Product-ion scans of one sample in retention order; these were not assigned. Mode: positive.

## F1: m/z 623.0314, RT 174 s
540.0056 100
623.0323 86
558.0156 46
477.9878 39
393.9687 26
475.9980 25
455.9885 20
331.9552 20
413.9771 18
415.9734 17
289.9461 15
287.9500 14
541.0071 14
125.9914 11
351.9652 11
290.9312 10
269.9426 10
291.9463 10
245.9410 10
353.9562 9
250.9146 8
274.9352 7
267.9457 7
311.9477 6
478.9818 6
309.9539 6
352.9455 6
204.9791 5

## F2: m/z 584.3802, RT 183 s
584.3777 100
345.2430 37
113.0597 36
346.2448 10
406.3286 10
277.1808 10
347.2565 8
141.0568 6
104.1043 5
209.1188 4
287.0559 4
278.1821 3
121.1020 3
363.2528 2
407.3354 2
201.1317 2
233.1517 1
114.0642 1
107.0838 1
142.0615 1
143.0757 1
119.0878 1
348.2516 1
145.0522 1

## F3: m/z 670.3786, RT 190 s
626.3885 100
670.3786 88
113.0599 72
627.3928 39
345.2417 36
277.1810 17
406.3286 15
346.2498 12
104.1058 11
347.2579 10
141.0549 10
287.0569 8
404.3156 7
584.3784 7
628.3950 6
278.1847 5
121.1001 5
407.3359 4
142.0628 4
159.0648 4
422.3192 3
629.4076 3
288.0569 3
209.1192 3

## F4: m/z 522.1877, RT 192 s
399.1183 100
400.1244 17
367.0951 14
323.1002 8
519.2444 8
339.1034 7
295.1085 7
368.1040 7
321.0845 7
353.1116 6
369.1111 6
279.0768 6
341.2032 5
309.0873 4
520.2573 4
401.1267 4
311.1062 4
371.1216 3
325.1120 3
280.0867 3

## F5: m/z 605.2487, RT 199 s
279.0408 100
261.0300 63
321.0547 50
389.0424 43
467.0756 23
407.0568 18
335.0657 17
271.2451 12
586.7667 11
449.0797 10
201.0089 10
468.0673 10
280.0457 9
129.0540 9
390.0429 9
93.0689 8
586.2621 8
345.0443 8
215.1811 8
347.0329 8
489.2547 8
237.0281 7
451.1135 7
405.0970 7
408.0561 7
106.0263 6
333.0499 6
262.0337 6

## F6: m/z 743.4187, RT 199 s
271.2419 100
133.1016 24
215.1813 21
161.1306 20
159.1183 18
145.1022 17
107.0857 16
119.0873 16
281.2310 15
121.1023 15
129.0526 14
283.2430 14
123.1193 13
417.2985 13
105.0691 12
185.1373 12
109.1024 12
415.2925 12
265.1906 11
147.1162 11
227.1812 11
325.2495 10
135.1138 10
269.2294 10
273.2554 10
239.1799 10
163.1491 10
202.1652 9

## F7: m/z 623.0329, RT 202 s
540.0052 100
623.0283 92
477.9877 44
558.0164 42
393.9722 28
475.9944 24
331.9553 19
455.9858 19
413.9787 19
415.9732 14
541.0048 13
351.9607 13
287.9495 13
289.9450 12
247.9326 9
457.9832 8
329.9561 8
269.9380 8
274.9306 8
290.9325 8
245.9423 7
291.9395 7
267.9435 6
227.9306 6
204.9720 6
309.9541 6
353.9598 6
333.9547 6

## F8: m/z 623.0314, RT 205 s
540.0069 100
623.0316 80
477.9878 31
558.0148 27
393.9713 21
475.9944 20
455.9859 17
331.9559 16
413.9788 15
415.9735 14
269.9383 13
289.9468 12
351.9646 11
541.0073 11
287.9528 10
274.9330 9
290.9309 9
245.9413 8
247.9330 8
311.9467 6
329.9590 6
349.9634 6
478.9851 6
191.9593 5
291.9401 5
559.0200 5
227.9324 5
309.9585 5

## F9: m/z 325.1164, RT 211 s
145.0293 100
177.0553 62
117.0342 34
149.0613 17
146.0328 9
192.1388 8
109.0287 7
163.0385 6
178.0589 6
127.0369 6
111.0443 5
134.0302 5
97.0247 5
99.0408 5
305.1065 4
247.0590 4
179.0612 3

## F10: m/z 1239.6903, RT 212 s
305.1028 100
177.0558 86
445.2566 47
323.1132 36
297.1862 30
299.1983 26
135.0828 18
427.2514 17
409.2376 16
129.0560 14
251.1707 14
121.1004 13
219.1352 13
231.0699 12
283.2060 12
429.2668 12
301.2093 12
201.1593 12
267.1769 12
119.0858 11
463.2711 11
255.2119 11
317.2065 11
105.0678 11
253.1921 11
131.0842 11
207.1312 11
159.1147 10

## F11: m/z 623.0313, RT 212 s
540.0042 100
623.0311 80
477.9893 43
558.0150 39
393.9688 30
455.9854 28
475.9923 26
289.9444 18
541.0079 15
331.9557 15
351.9621 15
415.9730 15
269.9383 14
413.9752 13
287.9488 10
274.9348 10
329.9614 10
291.9390 9
204.9738 9
245.9375 8
478.9845 7
243.9425 7
373.9658 7
125.9944 6
267.9455 6
353.9615 6
333.9543 6
290.9339 6

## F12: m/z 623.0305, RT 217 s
540.0060 100
623.0312 79
477.9914 45
558.0135 32
455.9861 24
475.9931 23
393.9742 21
413.9763 17
331.9542 16
289.9449 13
415.9745 12
287.9477 12
541.0062 12
351.9633 12
269.9450 11
291.9434 11
329.9603 11
290.9308 9
353.9618 8
267.9421 8
373.9661 8
245.9392 8
247.9391 7
229.9260 7
204.9736 7
478.9869 7
311.9511 7
243.9445 6

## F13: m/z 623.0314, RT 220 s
540.0038 100
623.0297 69
477.9890 34
558.0127 33
475.9914 23
393.9710 21
415.9721 19
455.9889 18
289.9456 16
331.9579 15
413.9765 13
541.0070 11
269.9416 11
247.9343 10
287.9486 10
245.9379 9
351.9614 9
274.9320 9
457.9858 8
290.9316 8
333.9482 8
267.9468 7
329.9607 6
204.9772 6
311.9485 6
125.9902 6
309.9533 6
291.9409 6

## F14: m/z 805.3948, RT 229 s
805.3955 100
641.2595 16
712.8577 16
631.3240 15
541.2952 15
541.8006 10
802.3859 9
363.0894 9
712.3513 9
802.8726 8
631.8240 8
365.1046 7
632.3293 6
713.3476 5
568.2246 5
439.1919 5
803.3718 5
542.2885 5
107.0834 5
439.7032 4
550.3008 4
105.0678 4
97.0274 4
121.1034 3
229.1884 3
467.0817 3
513.2188 3
532.2987 3

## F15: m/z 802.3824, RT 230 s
712.3566 100
541.7975 66
712.8454 65
802.3927 58
713.8735 45
631.8107 43
365.1063 41
713.3579 38
568.2203 38
799.0342 34
175.1533 32
95.0906 32
541.2994 32
255.0848 31
631.3275 31
550.7990 29
439.1973 28
163.1461 26
363.0981 25
543.2831 24
769.2521 24
771.3237 23
469.2071 22
353.1319 22
495.1932 22
273.0585 21
677.2900 21

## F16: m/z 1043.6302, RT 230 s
159.1180 100
121.1014 90
109.1001 85
255.2100 77
119.0874 71
149.1320 62
227.1746 57
133.1020 56
189.1686 54
93.0700 53
213.1628 50
283.2112 49
157.1022 49
187.1481 49
107.0866 47
161.1295 47
147.1139 45
265.1974 43
105.0689 42
171.1183 41
199.1478 41
111.0431 40
95.0853 40
135.1145 39
223.1505 37
137.1317 37
169.1079 37
145.1041 36

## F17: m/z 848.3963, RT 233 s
848.3931 100
808.0005 25
713.3539 21
365.0962 17
712.3404 15
826.3883 9
363.0924 8
640.3167 7
321.0450 7
643.9880 7
705.3862 7
556.5842 7
703.3730 7
712.8545 7
797.0172 7
99.0344 7
269.2380 6
271.2500 6
680.3189 6
598.4448 6
378.0966 6
451.0970 6
808.9985 6
729.2982 5
485.0425 5
229.1784 5
775.3642 5
268.0841 4

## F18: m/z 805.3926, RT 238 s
805.3957 100
712.3524 19
631.3224 18
802.3799 14
541.2979 12
712.8588 12
632.3322 10
363.0941 10
451.1015 9
802.8796 8
541.8068 8
713.3606 8
803.4054 8
321.0419 7
631.8457 6
551.2967 6
714.3454 6
365.1020 6
542.7946 6
550.2814 5
261.0261 5
550.8021 5
542.2975 5
279.0412 4
610.2556 4
803.8597 4
133.1022 4
439.7080 4

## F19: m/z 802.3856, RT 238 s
712.3537 100
542.3020 79
713.3553 78
802.3824 77
541.2868 69
541.8003 53
631.8351 51
712.8612 50
550.2898 47
489.2113 41
271.2482 33
451.1133 33
375.0530 32
631.3242 32
632.3343 31
111.0445 27
552.3223 24
414.6773 24
363.0940 23
452.1189 23
135.1249 22
439.2051 22
211.0898 21
205.1948 21
121.1058 19
382.2736 19
658.2551 19
365.0972 18

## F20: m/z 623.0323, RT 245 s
540.0034 100
623.0303 74
558.0137 45
477.9875 33
393.9701 24
475.9899 21
331.9548 19
455.9860 17
269.9375 13
413.9792 13
289.9496 13
415.9742 11
245.9396 11
287.9500 11
351.9612 10
290.9267 10
125.9903 9
329.9638 8
541.0061 7
352.9504 7
267.9461 6
457.9858 6
309.9543 6
353.9606 5
311.9466 5
288.9391 5
349.9632 5
247.9345 5

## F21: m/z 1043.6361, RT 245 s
119.0850 100
159.1153 69
109.0997 67
121.1003 62
105.0694 59
187.1464 57
133.1020 55
145.1009 55
147.1138 46
225.1617 40
95.0854 39
107.0852 39
161.1301 39
229.1896 39
149.1344 38
199.1499 37
93.0675 36
211.1457 34
299.2039 33
157.1003 33
173.1295 31
171.1179 31
197.1278 30
185.1325 30
189.1607 30
223.1474 30
255.2072 29
160.1198 29

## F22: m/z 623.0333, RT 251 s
540.0068 100
623.0298 97
477.9883 47
558.0165 34
393.9703 29
455.9881 24
331.9547 19
415.9688 19
289.9464 18
475.9925 17
274.9343 13
413.9789 13
285.9562 12
269.9412 12
125.9936 12
351.9611 12
287.9492 12
245.9399 11
541.0109 11
290.9319 10
247.9360 9
329.9586 9
457.9832 8
559.0135 8
311.9531 8
248.9243 7
208.9676 7
204.9763 6

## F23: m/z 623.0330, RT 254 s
540.0048 100
623.0328 67
477.9900 45
558.0181 31
393.9724 22
475.9926 19
413.9780 18
331.9565 18
415.9749 17
455.9895 16
289.9449 15
351.9648 14
541.0069 10
269.9433 10
291.9398 9
371.9649 9
329.9622 7
274.9346 7
352.9434 7
245.9398 7
290.9301 6
287.9526 6
457.9818 6
333.9507 6
267.9511 5
478.9863 5
311.9503 5
309.9544 5

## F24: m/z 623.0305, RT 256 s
540.0059 100
623.0307 82
477.9888 47
558.0154 32
455.9872 26
393.9722 24
475.9904 23
415.9711 19
413.9760 15
331.9561 15
287.9527 15
309.9521 12
290.9304 11
541.0071 10
289.9460 10
351.9632 9
291.9458 9
333.9501 8
269.9398 8
204.9763 7
395.9609 7
267.9458 7
288.9314 7
125.9939 7
457.9855 7
274.9340 6
311.9496 6
285.9502 6

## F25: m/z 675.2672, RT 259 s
675.2659 100
644.2448 34
645.2488 24
643.2400 21
657.2540 21
497.1815 9
658.2612 8
646.2523 7
557.2067 4
659.2590 4
556.1924 4
660.2545 4
558.2015 3
616.2167 3
499.1863 2
647.2538 2
617.2153 2
498.1842 2
630.2212 2
512.2085 2
618.2177 2
528.1542 2
661.2524 2
513.2023 2
555.2023 2
515.1848 1
662.2358 1
530.2024 1

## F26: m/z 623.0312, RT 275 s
540.0041 100
623.0327 99
477.9856 38
558.0183 29
393.9725 24
475.9937 21
413.9775 21
541.0083 20
415.9722 19
455.9907 19
331.9576 16
289.9447 15
245.9386 14
351.9630 13
291.9404 9
269.9412 9
247.9316 9
329.9608 9
457.9882 8
287.9509 7
125.9923 7
290.9280 6
349.9652 6
373.9665 6
246.9198 6
395.9634 6
414.9616 6
353.9600 6

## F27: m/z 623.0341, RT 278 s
540.0046 100
623.0299 95
477.9887 49
558.0143 45
393.9715 30
475.9933 25
541.0124 24
289.9424 19
413.9779 18
455.9868 18
415.9661 17
331.9548 16
269.9395 15
290.9309 15
125.9905 13
333.9507 13
245.9389 12
287.9523 12
395.9709 9
329.9627 9
274.9327 8
309.9577 8
559.0259 8
247.9342 8
353.9592 8
351.9642 7
457.9832 7
311.9578 6

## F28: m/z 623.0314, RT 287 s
540.0060 100
623.0308 73
558.0141 38
393.9740 26
477.9883 24
455.9879 15
475.9891 15
413.9734 13
289.9470 13
331.9551 12
541.0046 12
245.9395 11
351.9632 10
415.9778 9
290.9312 8
287.9502 7
391.9699 7
333.9476 7
269.9408 6
291.9442 6
292.9225 6
353.9615 6
247.9397 5
457.9862 5
311.9468 5
274.9294 5
329.9591 4
373.9649 4

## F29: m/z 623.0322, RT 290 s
623.0328 100
540.0067 99
558.0139 45
477.9903 42
393.9707 33
455.9884 30
413.9791 22
331.9554 21
475.9975 18
541.0039 16
351.9644 15
289.9456 15
373.9694 13
245.9433 12
415.9725 12
353.9557 11
457.9777 11
287.9435 10
274.9347 10
333.9496 10
311.9504 9
125.9907 9
254.9275 9
329.9630 9
291.9392 8
269.9436 8
267.9420 8
247.9342 7

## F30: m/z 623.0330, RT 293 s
540.0088 100
623.0355 84
477.9933 34
558.0132 30
393.9747 29
331.9528 26
475.9951 20
455.9907 19
415.9696 15
541.0080 14
351.9628 13
287.9482 12
413.9817 12
274.9358 11
289.9453 10
290.9372 9
204.9760 8
309.9596 8
291.9457 8
353.9491 8
373.9783 7
243.9401 7
329.9641 6
248.9799 6
285.9573 6
559.0178 6
245.9420 6
602.0332 6

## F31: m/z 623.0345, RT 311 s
540.0053 100
623.0341 67
477.9918 33
558.0186 29
393.9701 21
455.9885 17
331.9554 16
413.9774 15
269.9422 14
289.9434 14
475.9931 13
415.9719 13
541.0048 11
287.9475 9
351.9620 9
274.9339 8
290.9368 8
245.9395 7
247.9386 7
478.9792 7
267.9441 6
309.9547 6
311.9524 5
125.9905 5
332.9473 5
395.9659 5
457.9886 5
288.9321 4

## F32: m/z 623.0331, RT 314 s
540.0047 100
623.0308 86
477.9886 39
558.0172 32
393.9729 27
455.9885 24
331.9555 24
413.9739 22
289.9490 22
475.9920 21
269.9396 13
415.9755 13
247.9353 12
329.9657 12
351.9657 10
541.0054 10
274.9372 9
267.9428 9
290.9312 9
245.9370 8
292.9224 8
478.9828 8
311.9506 7
265.9478 7
125.9898 6
204.9724 6
287.9521 6
254.9291 6

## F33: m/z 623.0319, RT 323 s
540.0054 100
623.0317 76
393.9703 33
558.0140 33
477.9875 32
475.9933 21
455.9909 21
413.9752 18
415.9745 16
351.9601 15
541.0022 14
331.9568 14
289.9491 13
247.9342 12
245.9369 11
329.9573 10
349.9622 9
353.9590 8
291.9452 7
269.9395 7
290.9326 7
333.9535 7
559.0098 6
267.9482 6
311.9456 6
206.9760 5
274.9335 5
496.0030 5

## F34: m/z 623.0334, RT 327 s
623.0316 100
540.0057 91
477.9866 49
558.0169 40
393.9703 27
455.9883 23
475.9956 21
541.0083 18
287.9536 18
331.9592 16
269.9427 16
415.9721 14
289.9449 13
413.9817 12
351.9610 12
267.9448 12
274.9315 11
290.9298 9
125.9932 9
329.9577 9
247.9386 9
395.9703 8
292.9265 8
457.9917 7
353.9521 7
246.9232 6
349.9665 6
478.9853 6

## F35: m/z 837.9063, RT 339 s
575.5039 100
576.5096 74
837.9000 54
577.5163 9
239.2413 8
656.2656 7
808.6398 7
120.0822 6
779.3713 5
644.0120 4
769.3389 4
237.1216 4
778.6293 4
801.8677 4
815.1440 4
819.8927 4
313.2704 3
657.2411 3
135.1176 3
815.8958 3
95.0871 3
778.8876 3
833.3904 3

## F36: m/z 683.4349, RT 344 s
683.4339 100
391.1991 1
200.1018 1
156.0718 1
419.2247 1
183.0960 1
331.1724 1
559.2051 1
637.5837 1
243.1226 1
186.0883 1
215.1070 1
230.1226 1
287.1703 1
564.8258 1
141.0623 1
372.2256 1
597.3422 1

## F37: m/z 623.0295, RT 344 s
540.0060 100
623.0314 94
477.9897 45
393.9696 30
455.9814 24
558.0147 24
125.9918 18
287.9523 18
331.9561 16
475.9939 16
289.9458 15
413.9759 13
415.9695 13
269.9333 11
351.9611 10
267.9482 9
541.0122 9
333.9535 8
290.9274 8
329.9625 8
457.9805 8
291.9424 8
274.9326 7
245.9414 7
247.9335 6
248.9254 6
204.9720 6
373.9713 6

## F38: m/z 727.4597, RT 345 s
727.4614 100
335.2648 7
546.4014 6
710.4248 5
336.2538 5
545.3928 4
160.1211 3
251.1739 3
193.1283 3
243.1288 3

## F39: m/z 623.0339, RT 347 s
540.0047 100
623.0308 73
558.0153 38
477.9869 37
393.9689 28
475.9969 24
455.9891 21
331.9565 17
413.9792 14
267.9450 14
415.9707 14
269.9351 13
289.9462 11
351.9615 11
247.9338 10
311.9479 10
541.0162 9
457.9783 9
291.9406 8
290.9318 8
245.9430 7
287.9544 7
285.9545 7
352.9524 7
353.9480 6
274.9380 6
248.9160 6
416.9596 6

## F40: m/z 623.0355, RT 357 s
540.0050 100
623.0323 84
558.0132 43
477.9917 28
415.9709 24
475.9948 21
393.9730 19
455.9863 18
289.9459 16
331.9585 16
247.9364 14
413.9741 14
541.0078 14
351.9580 12
287.9475 10
371.9654 9
457.9803 8
292.9272 8
245.9398 8
373.9703 8
269.9380 7
559.0137 7
206.9714 7
125.9947 6
274.9282 6
352.9510 6
267.9400 6
285.9568 6

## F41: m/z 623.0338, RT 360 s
540.0057 100
623.0318 65
477.9909 31
558.0182 31
393.9727 25
455.9906 25
413.9740 22
475.9931 18
289.9438 17
541.0093 17
331.9550 13
269.9422 12
290.9272 11
351.9614 11
287.9508 10
247.9385 10
415.9742 10
125.9918 10
274.9372 7
288.9351 7
285.9529 7
311.9570 6
246.9202 6
267.9450 6
457.9872 5
559.0230 5
291.9369 5
168.0063 5

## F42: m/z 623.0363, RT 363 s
623.0319 100
540.0059 97
558.0177 37
477.9923 32
393.9717 29
415.9729 24
331.9578 23
475.9960 21
247.9342 18
413.9739 17
455.9883 16
289.9432 14
311.9497 13
267.9398 11
245.9338 10
351.9611 10
395.9620 9
290.9280 9
287.9493 9
269.9406 9
605.2311 8
541.0078 8
457.9890 8
288.9322 7
329.9629 7
478.9808 7
243.9410 6
274.9344 6

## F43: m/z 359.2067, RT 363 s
340.3509 100
177.0918 90
106.0873 80
356.2758 56
195.1123 42
273.1516 40
283.2779 29

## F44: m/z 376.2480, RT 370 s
376.2480 100
316.2247 16
264.1227 16
177.0940 5
373.2349 5

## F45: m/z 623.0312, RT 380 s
623.0293 100
540.0051 100
477.9879 33
558.0221 27
393.9729 26
475.9960 22
455.9894 19
331.9559 15
413.9767 13
541.0066 13
415.9718 12
287.9460 11
245.9364 11
274.9364 10
559.0105 10
254.9288 9
269.9380 9
351.9604 9
352.9405 9
329.9670 8
373.9670 8
290.9330 8
289.9445 8
457.9735 8
478.9857 8
309.9535 7
247.9374 7
332.9420 6

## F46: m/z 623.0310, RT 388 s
540.0035 100
623.0300 79
477.9881 41
558.0131 39
393.9684 29
475.9901 22
455.9886 21
415.9728 21
331.9554 18
413.9771 17
351.9644 16
541.0105 14
289.9483 13
311.9511 10
204.9741 9
329.9591 9
332.9438 8
269.9392 8
457.9796 7
371.9757 7
290.9250 7
125.9899 7
287.9470 6
391.9854 6
274.9362 6
353.9624 6
291.9415 5
309.9587 5

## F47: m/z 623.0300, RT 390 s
540.0082 100
623.0326 83
558.0175 33
477.9919 32
475.9926 31
393.9709 29
455.9920 19
331.9533 19
269.9413 18
415.9733 17
245.9428 16
413.9760 15
351.9612 14
289.9505 14
290.9295 12
287.9565 12
329.9617 12
541.0092 11
373.9589 10
247.9376 10
353.9569 9
457.9905 9
186.9657 9
204.9758 9
208.9663 9
352.9482 8
291.9462 8
274.9318 8

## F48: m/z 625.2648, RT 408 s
622.0296 100
623.0302 26
625.2674 16
540.0090 15
538.2558 15
565.2412 13
466.2328 6
539.2556 6
393.9717 6
566.2505 6
477.9883 6
521.2531 6
558.0185 5
503.2445 5
455.9913 5
475.9918 5
541.0079 5
415.9672 4
494.2584 4
581.2784 4
607.2528 4
331.9580 4
413.9758 4
493.2517 4
537.2488 3
451.2095 3
492.2193 3
623.3977 3

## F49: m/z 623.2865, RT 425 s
623.2850 100
591.2580 73
531.2386 50
549.2482 45
559.2323 39
592.2634 29
540.0046 27
532.2427 19
550.2514 17
560.2360 16
515.2406 13
477.9859 11
558.0119 9
545.2531 9
485.2305 8
565.3634 6
593.2581 6
413.9736 6
455.9857 5
476.2280 5
393.9699 5
541.2245 5
475.9951 5
551.2578 5
459.2244 5
521.2567 5
516.2407 5
533.2445 4

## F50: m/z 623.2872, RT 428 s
621.6464 100
561.5895 58
591.6180 32
562.5939 25
533.5753 23
593.6350 23
531.5603 22
549.5812 20
559.5736 18
540.3328 12
592.6212 12
594.6372 11
534.5838 10
532.5642 9
560.5759 9
563.6007 8
550.5853 7
475.5022 7
474.4957 6
487.5062 6
447.4885 5
515.5563 5
565.7034 5
478.2753 5
558.3527 5
476.5095 5
485.5262 4
446.4825 4

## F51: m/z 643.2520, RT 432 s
566.5898 100
565.5874 53
567.5962 37
481.5443 37
466.5092 26
465.5101 25
581.6257 22
640.6794 20
522.5752 13
480.5408 13
608.6154 13
504.5583 11
639.6663 11
641.6665 10
580.6161 8
503.5397 7
568.6160 7
521.5555 6
421.4962 6
538.5867 6
548.5659 6
505.5623 5
477.5295 5
482.5521 5
537.5661 5
479.5357 4
492.5327 4
467.5092 4

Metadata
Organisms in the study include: Solanum lycopersicum, Capsicum annuum, Solanum umbelliferum
MS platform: micrOTOF-Q II
Sample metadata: material: leaf; extract: ethyl acetate:methanol:water 2:2:1
Title: 3D Nightshades MTQ
